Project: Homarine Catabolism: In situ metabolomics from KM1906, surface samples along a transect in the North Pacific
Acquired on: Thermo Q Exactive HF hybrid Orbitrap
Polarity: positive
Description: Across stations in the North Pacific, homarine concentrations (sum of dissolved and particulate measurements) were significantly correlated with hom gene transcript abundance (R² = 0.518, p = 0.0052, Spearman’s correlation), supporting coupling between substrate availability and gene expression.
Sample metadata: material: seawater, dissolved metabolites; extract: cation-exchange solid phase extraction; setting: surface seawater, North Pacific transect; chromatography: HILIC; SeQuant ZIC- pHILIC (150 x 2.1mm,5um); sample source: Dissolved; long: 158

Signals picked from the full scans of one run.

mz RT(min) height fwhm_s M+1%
163.050 4.65 1.6e6 36 -
116.107 4.65 3.0e5 142 -
139.050 4.65 1.8e5 12 -
92.037 4.69 7.9e5 331 -
269.035 4.77 2.9e5 330 -
265.003 4.79 2.3e5 338 -
97.048 4.82 1.3e6 28 -
107.967 4.82 1.9e5 34 -
144.982 4.85 1.3e5 53 -
96.045 4.86 2.2e7 28 -
97.042 4.86 1.2e5 28 -
136.062 4.88 2.3e5 29 7
147.055 4.88 1.3e5 35 -
112.062 4.98 2.6e5 10 -
132.102 5.00 3.7e5 14 -
70.066 5.01 3.8e5 74 -
75.100 5.01 2.1e5 39 -
119.069 5.06 1.6e5 127 -
136.994 5.12 1.4e5 17 -
114.066 5.14 8.6e5 30 5
181.102 5.20 3.0e5 31 -
136.051 5.21 4.5e5 8 -
111.056 5.26 1.4e5 31 -
136.051 5.32 6.9e5 6 -
96.081 5.32 5.0e5 8 -
136.994 5.32 2.3e5 16 -
135.097 5.32 1.9e5 26 12
97.084 5.37 3.7e5 8 -
136.051 5.38 6.7e5 21 -
140.068 5.38 1.9e5 8 -
130.159 5.41 1.8e5 272 -
83.061 5.43 3.4e6 431 -
96.081 5.43 4.8e5 104 -
87.092 5.50 2.6e5 45 -
140.067 5.53 2.3e5 12 -
120.081 5.58 1.3e5 38 -
62.061 5.62 4.1e5 224 -
98.091 5.62 1.7e5 24 -
166.086 5.64 1.7e5 42 -
196.108 5.65 2.2e5 35 -
97.084 5.68 5.3e5 29 -
140.067 5.68 3.0e5 14 -
162.055 5.68 2.7e5 40 -
139.052 5.68 2.3e5 31 -
128.954 5.68 1.7e5 60 -
119.061 5.68 1.6e5 30 -
141.074 5.70 6.5e7 34 5
138.055 5.70 5.7e7 35 8
142.080 5.70 2.0e7 35 8
94.066 5.70 5.0e5 36 11
199.127 5.72 3.3e5 31 -
128.131 5.73 1.2e5 31 -
207.124 5.75 4.0e5 434 -
272.970 5.75 1.6e5 408 -
200.133 5.75 1.3e5 10 -
158.118 5.76 2.4e5 25 -
174.136 5.78 2.4e5 31 -
313.143 5.79 1.2e5 99 -
338.342 5.81 6.2e5 343 -
144.982 5.81 1.6e5 46 -
277.199 5.81 1.2e5 342 -
88.076 5.84 7.8e5 288 -
115.123 5.85 4.2e5 129 -
118.123 5.91 1.6e5 24 -
163.050 5.93 6.2e5 43 11
61.040 5.96 1.4e6 25 -
126.055 6.18 1.2e5 13 -
136.051 6.26 2.3e5 14 -
130.159 6.30 1.6e5 217 -
126.055 6.33 1.3e5 13 -
72.081 6.35 5.8e5 107 -
125.071 6.35 2.4e5 125 -
112.062 6.37 2.8e5 10 -
247.167 6.40 1.1e6 349 -
70.066 6.45 4.3e5 69 -
126.055 6.45 1.2e5 9 -
140.034 6.59 3.4e5 38 -
99.056 6.60 5.8e5 29 -
137.046 6.62 5.9e5 32 6
87.092 6.62 2.5e5 39 -
245.981 6.70 1.2e5 27 -
87.092 6.71 2.7e5 6 -
225.207 6.71 1.5e5 119 -
139.050 6.73 9.7e5 26 8
89.108 6.74 2.0e5 51 -
287.007 6.76 1.3e5 28 -
144.102 6.79 1.2e6 26 -
112.051 6.85 1.8e5 19 -
127.073 6.89 1.5e5 33 -
112.051 6.91 1.9e5 19 -
132.102 6.93 1.3e6 31 7
151.144 6.97 6.4e5 18 8
401.125 6.97 1.2e5 16 -
76.076 7.00 2.2e7 28 3
116.052 7.05 1.3e5 23 -
233.089 7.08 1.5e5 18 -
117.049 7.09 5.7e6 23 2
157.097 7.09 6.0e5 25 9
189.066 7.09 3.1e5 27 -
139.030 7.09 2.2e5 25 -
124.100 7.09 1.5e5 4 -
124.087 7.14 5.7e5 5 -
152.071 7.18 4.7e5 24 -
106.087 7.18 2.7e5 27 -
96.081 7.23 3.7e5 41 -
97.084 7.23 2.0e5 32 -
72.081 7.24 5.6e5 50 -
130.086 7.24 2.5e5 23 -
112.062 7.24 2.4e5 10 -
116.035 7.24 1.3e5 9 -
70.066 7.26 5.2e5 17 -
104.071 7.27 2.2e6 78 -
182.015 7.27 1.7e6 22 -
89.108 7.27 2.2e5 71 -
248.170 7.27 1.8e5 33 -
309.041 7.27 1.2e5 98 -
118.420 7.30 2.4e5 6 -
227.276 7.30 1.5e5 9 -
80.050 7.32 2.0e5 425 -
183.016 7.33 1.9e5 20 -
165.988 7.33 1.3e5 6 -
298.090 7.33 1.2e5 15 -
119.992 7.33 1.1e5 20 -
181.011 7.35 5.0e7 22 -
97.084 7.35 3.4e5 5 -
193.155 7.35 1.7e5 14 -
184.181 7.35 1.1e5 18 -
180.008 7.37 9.2e5 22 -
190.050 7.37 7.8e5 23 12
199.058 7.37 1.4e5 21 -
118.420 7.38 2.6e5 5 -
259.996 7.38 1.2e5 12 -
118.066 7.39 1.8e6 47 -
92.037 7.39 7.8e5 232 -
132.102 7.41 6.2e5 32 -
133.099 7.42 5.4e5 20 -
117.754 7.42 4.4e5 16 -
118.420 7.42 4.2e5 3 -
123.103 7.42 1.6e5 16 -
123.097 7.44 3.8e5 25 -
227.273 7.44 1.5e5 24 -
86.097 7.44 1.4e5 50 -
177.143 7.44 1.3e5 13 -
83.061 7.46 3.3e6 8 -
70.066 7.46 3.9e5 44 -
87.094 7.46 2.0e5 20 -
141.113 7.46 1.6e5 78 -
102.092 7.46 1.6e5 9 -
118.181 7.46 1.6e5 16 -
172.116 7.46 1.5e5 77 -
81.045 7.46 1.4e5 18 -
98.024 7.46 1.2e5 21 -
119.083 7.47 1.6e6 23 -
120.093 7.49 5.8e5 18 -
100.076 7.49 2.8e5 202 -
167.154 7.49 1.5e5 149 -
141.066 7.52 1.1e6 20 -
218.970 7.52 2.4e5 16 -
191.045 7.52 1.4e5 27 -
118.086 7.53 4.0e8 23 6
124.100 7.53 1.3e7 24 -
176.139 7.53 1.4e6 19 -
235.165 7.53 4.6e5 12 -
136.022 7.53 1.3e5 27 -
76.076 7.56 9.5e5 5 -
84.064 7.56 1.9e5 27 -
140.068 7.56 1.6e5 24 -
124.087 7.61 6.6e5 137 -
144.982 7.61 2.0e5 100 -
383.400 7.61 1.6e5 4 -
87.092 7.64 2.7e5 99 -
339.345 7.65 1.4e5 588 -
127.050 7.67 2.7e5 16 -
174.055 7.67 1.9e5 45 -
118.420 7.67 1.8e5 5 -
112.040 7.68 2.4e5 19 -
140.034 7.70 1.2e6 22 -
86.061 7.70 2.6e5 102 -
139.050 7.70 1.9e5 26 -
164.045 7.70 1.2e5 25 -
135.055 7.73 1.8e5 17 -
146.081 7.75 1.3e5 32 -
139.143 7.86 2.2e5 21 -
191.089 7.86 1.6e5 21 -
208.116 7.87 1.7e5 24 15
75.056 7.92 1.4e5 74 -
161.092 7.93 1.3e5 23 -
182.092 8.00 4.8e5 22 -
174.124 8.01 1.4e5 20 9
138.055 8.03 1.3e7 20 8
163.050 8.03 7.5e5 22 9
176.128 8.11 1.6e5 20 9
190.050 8.12 1.0e6 21 -
126.895 8.12 2.1e5 22 -
124.897 8.12 2.0e5 24 -
190.107 8.19 5.8e5 178 -
96.081 8.20 2.5e5 12 -
112.062 8.22 2.9e5 5 -
95.061 8.22 1.4e5 67 -
111.056 8.23 3.2e5 7 -
96.081 8.28 2.6e5 13 -
115.123 8.30 2.7e5 46 -
100.112 8.30 1.6e5 113 -
84.064 8.30 1.3e5 45 -
75.100 8.31 2.2e5 319 -
118.065 8.34 1.8e6 32 -
111.056 8.36 4.0e5 15 -
112.040 8.36 3.4e5 20 7
89.108 8.36 1.5e5 47 -
104.071 8.38 4.8e6 89 4
126.137 8.38 1.9e5 4 -
139.050 8.39 3.7e5 36 8
230.048 8.41 1.2e5 20 16
162.112 8.42 4.9e6 19 7
155.054 8.44 5.4e6 20 4
122.081 8.44 2.3e6 17 5
171.113 8.44 9.5e5 228 -
152.057 8.44 2.5e5 20 -
166.050 8.44 2.3e5 21 -
177.036 8.46 1.2e6 20 -
148.097 8.49 3.6e5 24 -
200.112 8.49 2.5e5 19 -
140.034 8.50 1.1e6 22 -
72.081 8.50 5.0e5 65 -
146.118 8.50 4.4e5 19 8
285.144 8.50 3.1e5 19 -
96.081 8.53 2.5e5 11 -
236.149 8.55 4.5e6 19 11
121.032 8.56 8.4e6 19 5
141.074 8.59 5.3e5 4 -
181.011 8.59 4.4e5 4 -
80.132 8.61 3.3e5 19 6
234.077 8.63 6.9e5 236 -
180.102 8.63 5.5e5 18 12
154.050 8.63 2.2e5 31 -
126.137 8.64 1.1e6 18 6
165.058 8.64 4.6e5 18 -
160.097 8.66 9.3e5 19 9
166.086 8.66 1.9e5 20 -
96.081 8.67 2.1e5 36 -
62.982 8.72 1.3e5 40 -
143.081 8.73 6.5e5 19 8
127.050 8.73 1.2e5 16 -
130.086 8.76 3.4e5 18 -
128.954 8.80 3.3e5 40 -
161.092 8.81 2.5e5 17 -
86.061 8.83 2.6e5 92 -
115.123 8.83 2.5e5 45 -
278.903 8.83 1.2e5 38 -
185.092 8.83 1.2e5 18 -
113.035 8.87 2.8e5 8 -
138.973 8.89 3.6e5 19 -
122.108 8.90 1.7e5 4 -
95.024 8.95 2.7e5 24 -
113.035 8.97 2.9e5 9 6
155.081 8.98 4.2e6 17 7
170.092 8.98 2.4e5 23 9
237.936 9.06 1.5e6 17 5
70.066 9.08 5.0e5 24 -
117.074 9.09 2.3e5 18 -
116.071 9.14 4.1e6 18 -
194.118 9.14 8.0e5 21 12
123.115 9.17 5.9e6 18 6
122.108 9.17 1.4e6 17 -
77.110 9.17 3.8e5 18 -
112.040 9.19 1.3e6 17 -
147.076 9.19 3.9e5 17 7
121.102 9.19 3.4e5 19 -
130.050 9.19 2.0e5 17 9
212.095 9.20 4.0e6 241 7
182.081 9.22 1.8e5 19 -
102.128 9.22 1.6e5 126 -
143.081 9.23 2.6e5 20 9
82.945 9.28 1.4e5 29 -
146.081 9.28 1.3e5 22 -
80.948 9.31 3.6e5 32 -
152.071 9.36 1.6e6 18 9
189.950 9.39 2.8e5 16 -
191.948 9.41 2.7e5 16 -
96.081 9.42 1.9e5 23 -
145.061 9.44 9.4e5 14 -
111.092 9.44 2.7e5 10 -
115.123 9.51 2.1e5 88 -
134.081 9.51 2.0e5 19 -
161.063 9.54 1.6e5 22 -
166.086 9.56 3.8e5 17 11
132.102 9.57 1.7e7 17 6
86.061 9.59 2.4e5 6 7
89.035 9.59 1.5e5 17 -
128.954 9.61 4.0e5 18 -
190.144 9.61 1.2e5 18 -
64.016 9.65 2.7e5 30 -
188.035 9.65 2.1e5 15 -
213.036 9.65 1.5e5 13 -
169.072 9.67 1.9e6 16 5
191.054 9.67 7.0e5 16 5
166.053 9.67 4.7e5 17 6
152.046 9.70 2.1e5 16 -
86.061 9.71 2.7e5 61 -
144.982 9.80 1.9e5 318 -
136.047 9.80 1.5e5 13 -
147.076 9.82 3.8e5 16 -
135.047 9.83 1.8e7 16 6
162.112 9.83 4.1e6 18 8
179.074 9.83 1.2e6 14 8
124.087 9.83 4.2e5 42 -
130.050 9.85 2.3e5 17 -
143.045 9.87 7.4e5 15 5
111.092 9.87 2.6e5 42 -
160.133 9.88 4.3e6 16 8
146.118 9.88 1.8e6 16 8
125.035 9.88 1.4e5 14 -
83.061 9.90 3.7e6 61 6
64.016 9.90 3.5e5 50 -
130.063 9.90 2.0e5 16 -
130.069 9.91 1.4e6 17 2
100.040 9.93 4.0e5 16 -
271.129 9.93 1.2e5 18 -
61.040 9.96 2.6e5 118 -
129.066 9.97 2.6e7 17 -
275.991 9.99 2.7e5 17 15
238.153 10.00 1.7e5 15 20
154.050 10.00 1.6e5 15 -
165.058 10.03 2.6e5 15 -
60.064 10.03 1.9e5 442 -
236.149 10.06 1.7e7 15 11
128.954 10.06 4.5e5 22 -
119.069 10.06 1.8e5 205 -
112.062 10.06 1.6e5 13 -
90.055 10.06 1.3e5 4 -
329.134 10.12 1.4e5 17 20
204.053 10.12 1.2e5 72 -
162.076 10.14 1.3e5 15 -
72.081 10.17 2.8e5 14 -
124.087 10.20 3.8e5 77 -
100.112 10.20 1.2e5 74 -
195.076 10.23 3.4e5 17 -
111.092 10.23 2.1e5 135 -
142.047 10.23 2.0e5 18 -
74.061 10.26 1.9e5 21 -
90.055 10.28 1.0e6 17 4
120.066 10.32 1.4e6 18 -
164.029 10.32 1.4e5 18 -
134.081 10.35 2.4e5 17 -
92.037 10.43 4.9e5 238 -
176.092 10.45 1.3e5 22 -
176.128 10.48 6.8e5 16 9
110.072 10.59 1.3e5 9 -
130.047 10.61 8.8e5 17 -
174.011 10.61 3.4e5 18 -
152.029 10.65 3.4e5 18 -
252.144 10.69 3.5e5 16 -
61.040 10.75 2.1e5 6 -
110.072 10.78 2.3e5 30 -
156.077 10.79 7.2e5 28 -
158.077 10.79 2.5e5 23 -
86.061 10.79 2.1e5 120 -
157.074 10.84 3.7e6 25 -
111.069 10.84 1.0e6 20 6
132.066 10.87 4.1e5 17 6
179.074 10.87 2.9e5 14 9
61.040 10.89 2.2e5 6 -
93.074 10.93 3.1e6 18 3
90.055 10.93 7.2e5 20 4
400.887 10.93 2.1e5 126 -
137.038 10.93 1.9e5 18 -
245.113 10.95 5.2e5 16 11
218.045 10.95 2.6e5 19 23
72.081 10.96 3.5e5 45 -
193.053 10.96 2.8e5 35 -
98.072 10.96 1.3e5 275 -
112.062 10.98 2.5e5 12 -
132.077 11.04 1.2e7 15 5
209.048 11.04 1.8e6 17 8
95.061 11.04 1.4e5 54 -
133.074 11.04 1.3e5 14 -
303.119 11.07 2.7e5 15 -
119.069 11.07 1.6e5 13 -
95.050 11.10 1.3e5 163 -
75.100 11.15 1.7e5 177 -
129.066 11.15 1.2e5 16 -
75.056 11.16 2.4e5 190 -
72.081 11.16 2.4e5 25 -
120.066 11.19 1.2e5 21 -
130.050 11.23 6.7e5 19 6
169.058 11.23 1.5e5 19 -
84.045 11.23 1.2e5 21 -
356.880 11.24 1.2e5 169 -
147.076 11.26 9.4e5 19 6
155.043 11.29 2.0e5 20 -
133.061 11.30 1.8e5 20 -
146.092 11.40 9.1e5 16 -
375.037 11.40 8.3e5 17 13
431.033 11.40 5.6e5 16 14
453.015 11.40 3.7e5 17 15
397.019 11.40 2.8e5 18 12
353.055 11.41 3.2e6 15 11
62.061 11.43 8.8e5 457 -
75.056 11.43 2.4e5 16 -
64.016 11.44 3.2e5 177 -
